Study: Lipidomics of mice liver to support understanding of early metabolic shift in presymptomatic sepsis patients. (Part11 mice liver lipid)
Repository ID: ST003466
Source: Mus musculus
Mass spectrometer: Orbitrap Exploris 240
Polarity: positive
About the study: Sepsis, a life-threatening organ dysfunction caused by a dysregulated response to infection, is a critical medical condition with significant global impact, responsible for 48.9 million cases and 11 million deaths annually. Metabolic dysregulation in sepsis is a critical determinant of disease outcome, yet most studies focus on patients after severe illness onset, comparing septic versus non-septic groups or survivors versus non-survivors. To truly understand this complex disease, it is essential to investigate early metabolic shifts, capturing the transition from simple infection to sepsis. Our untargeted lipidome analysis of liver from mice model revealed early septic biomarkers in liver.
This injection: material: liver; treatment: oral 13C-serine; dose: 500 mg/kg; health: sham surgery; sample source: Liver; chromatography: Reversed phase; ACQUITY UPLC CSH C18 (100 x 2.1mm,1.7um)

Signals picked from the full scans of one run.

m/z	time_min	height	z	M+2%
955.770	16.30	1.2e6	1	29
912.801	16.30	1.1e6	1	-
917.757	16.30	6.1e5	1	21
933.731	16.30	3.4e5	1	31
993.867	16.30	3.4e5	1	-
968.861	16.32	6.5e5	1	-
721.580	16.32	4.0e5	1	-
946.735	16.33	1.1e6	-	-
731.536	16.34	1.4e5	-	-
724.042	16.34	1.3e5	-	-
1137.322	16.35	2.7e5	2	-
913.893	16.35	2.5e5	-	-
902.742	16.35	2.3e5	-	-
751.556	16.35	1.7e5	-	-
758.222	16.35	1.5e5	-	-
937.804	16.35	1.4e5	-	-
730.534	16.35	1.4e5	-	-
600.468	16.35	1.4e5	-	-
828.792	16.36	1.3e6	-	-
855.813	16.36	8.9e5	-	-
856.818	16.36	8.4e5	-	-
884.855	16.36	7.5e5	-	-
833.747	16.36	6.6e5	-	-
870.831	16.36	4.9e5	-	-
899.875	16.36	2.9e5	1	-
849.722	16.36	2.8e5	-	-
843.684	16.36	2.5e5	-	-
709.516	16.36	1.8e5	-	-
827.710	16.37	5.3e5	1	-
879.819	16.37	4.1e5	-	-
817.667	16.37	2.3e5	-	-
962.817	16.37	1.7e5	-	-
798.263	16.37	1.6e5	-	-
701.859	16.37	1.3e5	-	-
822.754	16.38	1.4e6	1	30
796.738	16.38	1.0e6	1	29
852.798	16.38	7.2e5	1	-
801.693	16.38	5.1e5	1	-
432.280	16.38	1.8e5	-	-
572.437	16.39	2.7e5	-	-
716.524	16.39	2.6e5	-	-
470.369	16.39	2.1e5	-	-
915.815	16.40	7.5e5	-	-
767.561	16.40	3.0e5	-	-
790.588	16.40	1.9e5	-	-
973.745	16.41	9.0e5	1	-
963.714	16.41	5.4e5	-	-
864.800	16.41	4.2e5	-	-
938.701	16.41	3.5e5	-	-
778.915	16.41	3.3e5	-	-
810.600	16.41	3.2e5	-	-
496.421	16.41	2.9e5	-	-
476.306	16.41	2.7e5	-	-
839.788	16.41	2.6e5	-	-
739.887	16.41	2.5e5	-	-
540.447	16.41	2.4e5	-	-
225.203	16.41	2.3e5	-	-
817.609	16.41	2.2e5	-	-
660.488	16.41	2.1e5	-	-
344.228	16.41	1.8e5	-	-
717.440	16.41	1.8e5	-	-
419.315	16.41	1.6e5	-	-
203.086	16.42	8.9e5	-	-
227.450	16.42	3.4e5	-	-
937.699	16.42	3.2e5	-	-
759.230	16.42	2.8e5	-	-
990.734	16.42	2.7e5	1	96
224.128	16.42	2.5e5	-	-
868.644	16.42	2.4e5	-	-
781.582	16.42	2.2e5	-	-
644.494	16.42	1.9e5	-	-
941.829	16.44	6.8e5	-	-
964.717	16.44	6.7e5	1	-
914.817	16.44	5.2e5	-	-
757.693	16.44	4.8e5	-	-
548.504	16.44	3.8e5	-	-
897.664	16.44	2.8e5	-	-
954.847	16.45	1.1e6	-	-
955.851	16.45	1.1e6	-	-
1174.830	16.45	4.5e5	2	-
614.484	16.45	2.5e5	-	-
440.358	16.45	2.2e5	-	-
394.353	16.45	1.5e5	-	-
947.744	16.46	1.5e6	1	27
759.566	16.46	2.2e5	-	-
744.453	16.46	1.6e5	-	-
748.546	16.47	1.8e5	-	-
811.602	16.47	1.4e5	-	-
751.558	16.47	1.3e5	-	-
976.832	16.48	4.7e5	1	-
1032.896	16.48	1.8e5	1	-
220.935	16.48	1.7e5	-	-
1006.880	16.49	4.7e5	1	-
981.789	16.49	2.7e5	1	-
998.766	16.49	1.9e5	-	-
997.761	16.49	1.9e5	-	-
992.865	16.49	1.8e5	1	-
945.731	16.49	1.8e5	1	-
967.848	16.49	1.3e5	-	-
955.773	16.50	6.6e5	1	-
971.747	16.50	5.4e5	1	-
929.758	16.50	2.6e5	1	-
979.849	16.50	2.0e5	-	-
838.784	16.50	1.6e5	-	-
278.893	16.51	2.2e5	-	-
810.755	16.52	5.9e5	1	18
866.818	16.52	4.3e5	1	17
953.835	16.52	3.8e5	-	-
815.710	16.52	3.6e5	1	19
705.583	16.52	3.4e5	-	-
831.684	16.52	1.8e5	-	-
841.726	16.52	1.6e5	1	-
862.786	16.54	5.6e5	1	29
867.741	16.54	3.6e5	1	21
1008.893	16.54	3.3e5	1	37
836.770	16.54	2.6e5	1	-
883.715	16.54	1.8e5	1	-
687.548	16.55	4.3e5	1	-
671.574	16.55	3.5e5	1	-
1320.157	16.55	1.8e5	1	-
666.619	16.55	1.8e5	-	-
888.802	16.56	1.3e6	1	-
893.757	16.56	8.3e5	1	24
970.880	16.56	6.2e5	1	32
909.731	16.56	4.6e5	1	27
946.871	16.56	2.5e5	1	-
706.586	16.56	1.6e5	-	-
914.817	16.57	1.1e6	1	-
919.773	16.57	6.9e5	1	20
935.746	16.57	3.8e5	1	37
272.944	16.57	1.4e5	-	-
1248.849	16.65	2.1e5	2	-
665.499	16.65	1.3e5	-	-
983.713	16.65	1.3e5	-	-
740.221	16.66	2.1e5	-	-
733.543	16.66	2.0e5	-	-
817.608	16.66	1.9e5	-	-
803.590	16.66	1.8e5	-	-
731.537	16.66	1.5e5	-	-
798.262	16.66	1.4e5	3	-
760.552	16.66	1.4e5	-	-
682.180	16.66	1.4e5	-	-
892.832	16.67	9.1e5	1	-
871.715	16.67	7.4e5	1	22
866.818	16.67	3.2e5	1	-
845.700	16.67	3.0e5	1	-
699.515	16.67	2.0e5	-	-
728.658	16.67	1.8e5	-	-
701.192	16.67	1.7e5	-	-
788.580	16.67	1.5e5	-	-
602.448	16.67	1.4e5	-	-
408.368	16.67	1.4e5	-	-
743.545	16.67	1.4e5	-	-
684.203	16.67	1.3e5	-	-
976.765	16.67	1.3e5	-	-
202.078	16.68	1.3e6	1	-
880.832	16.68	1.1e6	1	23
829.725	16.68	7.4e5	1	13
917.828	16.68	3.5e5	-	-
759.231	16.68	3.1e5	-	-
203.086	16.68	2.5e5	-	-
765.225	16.68	2.1e5	-	-
750.556	16.68	2.0e5	-	-
774.567	16.68	2.0e5	-	-
965.726	16.68	1.9e5	1	-
1043.270	16.68	1.5e5	-	-
492.884	16.68	1.4e5	-	-
978.761	16.68	1.4e5	-	-
742.675	16.68	1.4e5	1	-
936.569	16.68	1.4e5	-	-
856.304	16.68	1.3e5	3	-
970.880	16.69	1.1e6	1	-
956.863	16.69	1.1e6	1	-
992.745	16.69	2.7e5	1	-
672.411	16.69	1.9e5	-	-
459.362	16.69	1.8e5	-	-
533.280	16.69	1.8e5	-	-
214.090	16.69	1.5e5	-	-
767.067	16.69	1.5e5	-	-
540.410	16.69	1.4e5	-	-
778.582	16.69	1.3e5	1	-
949.761	16.70	1.4e6	1	34
943.844	16.70	3.3e5	-	-
975.764	16.70	2.2e5	-	-
777.575	16.70	1.5e5	-	-
954.847	16.71	4.6e5	1	-
1010.910	16.71	1.6e5	1	-
927.189	16.71	1.6e5	2	-
681.483	16.71	1.6e5	-	-
724.536	16.71	1.5e5	-	-
790.585	16.71	1.5e5	-	-
721.208	16.71	1.5e5	-	-
1285.859	16.74	1.4e5	2	-
843.742	16.79	1.9e5	1	-
911.747	16.80	1.4e5	1	-
937.760	16.80	1.4e5	1	-
895.772	16.81	2.3e5	1	27
838.786	16.82	3.5e5	1	20
921.788	16.82	2.6e5	1	28
916.832	16.83	5.3e5	1	-
